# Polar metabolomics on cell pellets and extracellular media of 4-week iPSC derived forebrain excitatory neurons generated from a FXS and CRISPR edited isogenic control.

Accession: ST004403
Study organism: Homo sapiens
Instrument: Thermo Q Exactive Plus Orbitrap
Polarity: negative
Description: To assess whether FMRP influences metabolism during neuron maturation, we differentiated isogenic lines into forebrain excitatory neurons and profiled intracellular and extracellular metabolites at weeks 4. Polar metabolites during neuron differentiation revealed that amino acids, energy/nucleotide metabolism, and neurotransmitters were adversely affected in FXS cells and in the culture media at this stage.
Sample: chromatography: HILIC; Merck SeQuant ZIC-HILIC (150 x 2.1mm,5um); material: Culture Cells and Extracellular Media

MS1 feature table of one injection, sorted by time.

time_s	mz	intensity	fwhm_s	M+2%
240	239.105	2.5e5	19	-
240	137.046	2.3e5	22	-
240	97.003	2.3e5	17	-
240	241.084	2.2e5	14	-
240	232.084	2.1e5	12	-
240	176.057	2.0e5	25	-
240	153.030	1.9e5	20	-
240	100.003	1.9e5	19	-
240	79.029	1.9e5	19	-
240	73.016	1.8e5	25	-
240	96.044	1.8e5	19	-
240	224.094	1.7e5	19	-
240	149.035	1.7e5	25	-
240	141.030	1.7e5	17	-
240	253.085	1.6e5	3	-
240	141.066	1.6e5	26	-
240	230.068	1.5e5	9	-
240	251.105	1.5e5	19	-
240	125.071	1.5e5	19	-
240	85.003	1.5e5	16	-
240	84.019	1.5e5	23	-
240	267.100	1.5e5	3	-
240	244.084	1.5e5	10	-
240	220.084	1.5e5	13	-
240	223.074	1.4e5	10	-
240	101.982	1.4e5	10	-
240	149.082	1.4e5	19	-
240	186.041	1.4e5	19	-
240	155.045	1.4e5	25	-
240	137.071	1.4e5	20	-
240	108.032	1.4e5	23	-
240	146.046	1.4e5	19	-
240	178.073	1.4e5	22	-
240	207.088	1.3e5	20	-
240	119.035	1.3e5	26	-
240	168.077	1.2e5	19	-
240	126.030	1.2e5	55	-
240	139.014	1.2e5	17	-
240	129.045	1.2e5	14	-
240	176.093	1.2e5	22	-
240	246.100	1.2e5	12	-
240	215.105	1.1e5	20	-
240	214.109	1.1e5	17	-
240	190.081	1.0e5	17	-
240	164.057	9.8e4	19	-
240	217.084	9.3e4	20	-
240	127.014	9.3e4	12	-
240	240.100	9.0e4	19	-
240	112.998	8.7e4	10	-
240	160.087	8.6e4	20	-
240	129.030	8.5e4	10	-
240	271.132	8.2e4	3	-
240	96.032	8.2e4	7	-
240	226.084	8.0e4	9	-
241	130.050	9.6e4	141	-
243	121.029	2.8e5	7	-
243	162.022	2.1e5	17	-
243	122.071	1.9e5	25	-
243	257.116	1.4e5	21	-
243	120.032	9.6e4	16	-
244	132.019	3.1e5	17	-
244	152.082	1.1e5	23	-
244	84.044	1.0e5	30	-
244	206.068	9.6e4	19	-
244	205.109	7.6e4	12	-
246	213.089	6.5e5	20	-
246	173.082	6.4e5	26	-
246	160.051	6.4e5	19	-
246	119.024	5.7e5	23	-
246	216.089	5.0e5	20	-
246	158.046	4.9e5	17	-
246	210.078	4.8e5	20	-
246	190.073	4.8e5	26	-
246	201.078	4.2e5	25	-
246	228.089	4.1e5	9	-
246	196.062	3.9e5	17	-
246	120.019	3.8e5	19	-
246	156.056	3.8e5	20	-
246	174.067	3.5e5	25	-
246	147.030	3.5e5	20	-
246	89.013	3.4e5	19	-
246	159.030	3.2e5	19	-
246	188.057	3.2e5	20	-
246	169.051	3.1e5	17	-
246	155.035	3.1e5	19	-
246	230.105	3.0e5	5	-
246	166.061	2.9e5	25	-
246	211.073	2.7e5	25	-
246	199.062	2.7e5	19	-
246	142.040	2.6e5	19	-
246	143.036	2.5e5	23	-
246	199.073	2.4e5	25	-
246	177.041	2.3e5	20	-
246	176.046	2.3e5	25	-
246	205.073	2.3e5	25	-
246	243.100	2.2e5	14	-
246	226.073	2.2e5	14	-
246	255.100	2.1e5	6	-
246	185.046	2.1e5	19	-
246	118.004	2.1e5	17	-
246	203.057	2.1e5	20	-
246	229.084	2.0e5	17	-
246	115.029	2.0e5	19	-
246	170.046	1.9e5	19	-
246	242.105	1.8e5	9	-
246	180.077	1.8e5	23	-
246	172.070	1.8e5	19	-
246	227.105	1.8e5	14	-
246	117.045	1.7e5	23	-
246	240.089	1.7e5	9	-
246	252.100	1.6e5	6	-
246	215.093	1.6e5	25	-
246	172.051	1.6e5	20	-
246	217.073	1.6e5	17	-
246	187.073	1.5e5	20	-
246	189.041	1.5e5	25	-
246	147.055	1.4e5	43	-
246	212.057	1.4e5	20	-
246	266.116	1.4e5	7	-
246	231.100	1.4e5	4	-
246	226.110	1.4e5	5	-
246	219.088	1.4e5	16	-
246	190.062	1.4e5	20	-
246	269.116	1.3e5	19	-
246	264.101	1.3e5	6	-
246	106.043	1.3e5	6	-
246	188.082	1.3e5	17	-
246	282.111	1.3e5	5	-
246	187.081	1.2e5	26	-
246	294.111	1.2e5	5	-
246	215.057	1.2e5	16	-
246	181.051	1.2e5	17	-
246	141.020	1.1e5	16	-
246	192.077	1.1e5	38	-
246	258.100	1.1e5	7	-
246	121.003	1.1e5	7	-
246	72.992	1.0e5	22	-
246	215.068	1.0e5	10	-
246	268.096	1.0e5	5	-
246	222.078	1.0e5	15	-
246	216.052	9.9e4	19	-
246	259.095	9.7e4	6	-
246	231.089	9.7e4	6	-
246	278.116	9.6e4	12	-
246	148.070	9.6e4	19	-
246	186.067	9.5e4	17	-
246	192.089	9.5e4	23	-
246	281.116	9.4e4	13	-
246	175.098	9.3e4	7	-
246	254.105	9.3e4	6	-
246	139.061	9.1e4	28	-
246	204.052	9.1e4	19	-
246	137.054	9.0e4	22	-
246	249.090	8.8e4	19	-
246	245.116	8.7e4	5	-
246	239.069	8.7e4	14	-
246	221.068	8.6e4	8	-
246	112.003	8.6e4	25	-
246	241.121	8.4e4	9	-
246	308.127	8.1e4	4	-
246	253.121	8.1e4	19	-
246	273.111	7.9e4	13	-
246	235.074	7.9e4	6	-
246	242.068	7.8e4	13	-
246	163.050	7.7e4	19	-
246	257.079	7.7e4	19	-
246	270.111	7.7e4	14	-
246	237.089	2.3e5	20	-
246	238.085	9.7e4	6	-
246	271.095	9.1e4	16	-
246	234.100	7.9e4	19	-
247	201.089	1.5e5	20	-
247	131.060	9.4e4	9	-
247	170.072	9.3e4	19	-
247	182.056	9.3e4	19	-
247	181.072	9.0e4	26	-
247	110.071	8.3e4	13	-
247	174.030	7.9e4	9	-
248	134.046	5.7e5	6	-
248	103.039	1.1e5	163	-
251	88.011	1.9e5	15	-
253	89.013	1.9e5	7	-
253	117.020	1.9e5	19	-
254	221.104	2.2e5	56	-
254	122.966	9.6e4	93	-
256	92.974	8.6e4	13	-
257	110.975	2.5e5	13	-
259	100.984	1.4e5	122	-
260	198.088	8.4e4	15	-
263	240.085	8.4e4	16	-
263	249.055	8.0e4	15	-
266	103.998	8.2e4	45	-
270	84.950	2.0e5	10	-
270	243.081	1.2e5	16	-
270	194.905	9.8e4	45	-
272	82.953	5.5e5	10	-
272	173.957	8.5e4	39	-
275	190.036	1.2e5	25	-
280	147.044	6.9e5	4	-
280	310.029	1.1e5	6	-
